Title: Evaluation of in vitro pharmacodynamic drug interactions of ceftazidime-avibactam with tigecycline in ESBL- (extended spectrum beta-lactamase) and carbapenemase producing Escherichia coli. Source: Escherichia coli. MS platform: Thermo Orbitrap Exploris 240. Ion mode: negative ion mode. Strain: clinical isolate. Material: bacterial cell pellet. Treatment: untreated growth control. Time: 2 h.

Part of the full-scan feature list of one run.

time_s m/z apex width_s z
693 178.843 9.1e4 45 -
693 260.008 8.0e4 12 -
693 475.235 7.6e4 7 1
693 165.020 3.8e5 24 1
693 163.040 3.4e5 7 1
693 310.096 1.6e5 5 -
693 304.979 1.1e5 24 1
693 218.942 1.1e5 11 -
693 91.055 9.1e4 7 -
694 305.079 1.3e5 5 -
694 132.900 1.1e5 21 -
694 176.844 1.0e5 44 -
694 178.841 7.3e4 32 -
695 61.018 2.0e6 2 -
695 132.030 7.2e5 11 -
695 181.051 1.2e5 6 -
695 137.892 8.2e4 23 -
695 236.953 6.6e5 26 -
695 180.991 1.1e5 8 -
695 145.983 7.0e4 6 -
696 116.929 5.3e5 2 -
696 311.051 8.5e4 7 -
697 295.077 5.1e5 6 -
697 91.051 2.4e5 8 -
697 235.969 1.7e5 6 -
697 237.953 1.0e5 23 -
697 218.047 8.9e4 10 -
697 161.914 7.8e4 16 -
697 256.003 7.0e4 11 -
697 138.048 6.7e4 8 -
697 195.906 3.4e5 21 -
697 106.041 1.2e5 4 -
697 291.063 9.8e4 6 -
697 91.030 8.4e4 44 -
698 61.018 2.1e6 4 -
698 221.021 4.7e5 11 -
698 156.991 4.6e5 18 -
699 136.892 7.0e5 24 -
699 135.895 2.4e5 21 1
699 251.985 1.6e5 14 -
699 179.038 1.5e5 10 -
699 192.912 1.2e5 21 -
699 240.029 1.1e5 11 -
700 274.105 1.2e5 9 -
700 61.018 1.9e6 3 -
700 117.929 7.8e4 25 -
702 61.018 2.0e6 6 -
702 146.966 4.7e5 4 -
702 106.041 8.5e4 3 -
703 134.895 1.6e6 7 -
703 116.929 6.8e5 15 -
704 323.029 1.4e6 6 1
704 243.062 1.9e5 8 1
704 179.038 1.6e5 4 -
704 61.018 2.0e6 3 -
704 231.099 1.3e6 6 1
705 188.057 5.7e5 8 -
705 155.002 5.6e5 12 -
705 239.068 2.0e5 7 1
705 357.004 1.1e5 8 -
705 73.030 4.6e5 14 -
705 279.060 1.7e5 6 1
706 156.991 4.9e5 215 -
706 210.932 9.0e4 16 -
707 326.092 9.9e4 9 -
707 61.018 1.9e6 2 -
707 174.041 1.4e6 3 -
709 73.030 4.6e5 3 -
709 117.019 1.1e6 2 1
709 172.958 2.1e5 19 -
709 245.060 7.3e4 12 -
710 73.030 9.3e5 2 -
710 196.995 8.2e4 17 -
712 134.895 7.9e5 4 -
713 179.038 1.6e5 21 1
713 259.018 8.7e4 4 -
713 130.051 7.4e4 7 -
714 145.051 1.2e5 7 -
714 114.020 6.9e4 7 -
715 236.978 7.6e4 13 -
715 106.041 1.1e5 2 -
717 221.004 1.0e5 8 -
718 203.001 7.2e4 6 -
718 61.018 2.1e6 13 -
718 65.015 1.9e5 64 -
718 106.041 9.7e4 3 -
719 174.978 6.8e4 9 -
720 99.009 1.4e6 7 1
720 201.997 1.3e6 8 -
720 257.028 1.2e6 6 1
720 216.945 9.4e5 8 1
720 273.002 3.0e5 6 1
720 316.966 1.6e5 8 1
720 397.037 1.4e5 4 -
720 276.052 8.2e4 9 -
720 300.992 2.1e5 7 -
720 279.010 2.1e5 8 -
720 199.023 1.9e5 8 -
720 171.007 1.5e5 6 -
720 217.945 1.2e5 7 1
720 413.011 1.2e5 3 -
720 214.950 7.0e4 4 -
721 294.984 1.1e5 8 -
721 332.940 7.3e4 8 -
721 199.010 7.2e4 8 -
722 117.037 3.3e5 3 -
722 117.003 1.8e5 4 -
723 229.012 2.4e5 6 1
724 106.041 2.9e5 3 -
724 401.016 1.5e5 9 1
725 134.895 6.1e5 7 -
725 145.014 3.2e5 5 1
725 101.025 1.7e5 7 -
726 168.991 8.8e4 7 -
727 606.075 9.0e5 6 1
727 628.056 1.8e5 5 1
727 302.534 1.3e5 6 2
727 644.030 6.8e4 5 1
728 61.018 2.0e6 9 -
729 61.018 1.9e6 4 -
729 179.038 1.6e5 6 -
730 131.035 2.2e5 14 1
731 306.050 1.6e5 8 1
731 196.995 1.2e5 23 -
732 243.099 9.8e4 6 -
732 61.989 1.6e5 2 1
733 61.018 1.9e6 3 -
733 146.966 1.7e6 38 -
733 116.929 4.7e5 3 -
733 106.041 1.3e5 3 -
733 116.973 7.4e4 22 -
734 172.958 2.9e5 23 -
735 73.030 5.1e5 4 -
737 119.947 9.0e4 23 -
737 136.863 8.0e4 19 -
737 61.018 1.8e6 4 -
739 73.030 4.9e5 18 -
739 134.895 6.6e5 3 -
739 155.002 5.8e5 18 -
741 61.018 2.0e6 3 -
741 116.929 5.9e5 14 -
741 393.542 3.2e5 8 2
741 250.982 1.7e5 24 -
741 278.001 1.2e5 24 -
741 232.925 8.9e4 23 -
742 766.108 1.8e5 9 1
742 179.038 1.7e5 33 -
742 401.529 1.4e5 8 1
742 562.048 1.0e5 5 1
742 788.090 7.0e4 8 1
742 383.549 1.2e5 8 2
742 134.866 1.1e5 26 -
742 606.074 7.8e4 6 1
743 132.868 3.1e5 26 -
743 208.935 2.5e5 23 -
743 210.932 1.0e5 24 -
743 295.103 9.0e4 4 -
744 273.121 1.0e6 5 1
744 255.110 1.9e5 5 1
744 229.083 1.2e5 4 -
744 96.970 6.7e5 2 -
744 89.025 4.1e5 102 -
744 286.912 9.0e4 24 -
745 233.078 2.0e6 2 1
745 147.030 7.2e5 4 1
745 78.959 2.0e5 2 -
745 235.954 1.3e5 23 -
745 313.931 1.3e5 24 -
745 247.094 7.5e4 4 -
745 134.895 1.1e6 6 -
745 260.089 8.9e4 6 -
745 314.931 8.3e4 30 -
745 129.020 8.1e4 6 -
746 272.883 1.1e6 3 -
746 195.906 8.5e5 3 1
746 192.912 2.5e5 3 -
746 273.883 1.9e5 4 1
746 350.861 1.1e5 3 1
746 160.025 9.3e4 3 -
746 237.953 9.3e4 24 -
747 61.018 2.2e6 6 -
747 176.936 1.6e6 2 -
747 274.872 5.4e5 11 -
747 134.895 5.3e5 4 -
747 275.872 8.3e4 11 -
747 290.100 7.8e4 6 -
748 96.960 1.0e5 2 -
749 61.018 2.0e6 2 -
749 314.906 4.6e5 11 -
749 182.997 2.0e5 12 -
749 184.986 1.2e5 11 -
749 78.959 1.9e6 10 -
749 197.895 1.3e6 9 1
749 178.885 1.3e6 8 -
749 174.947 7.2e5 13 -
749 194.901 6.1e5 9 -
749 178.973 2.3e5 17 -
749 296.820 2.1e5 6 1
749 334.880 1.7e5 7 -
749 278.950 1.4e5 7 -
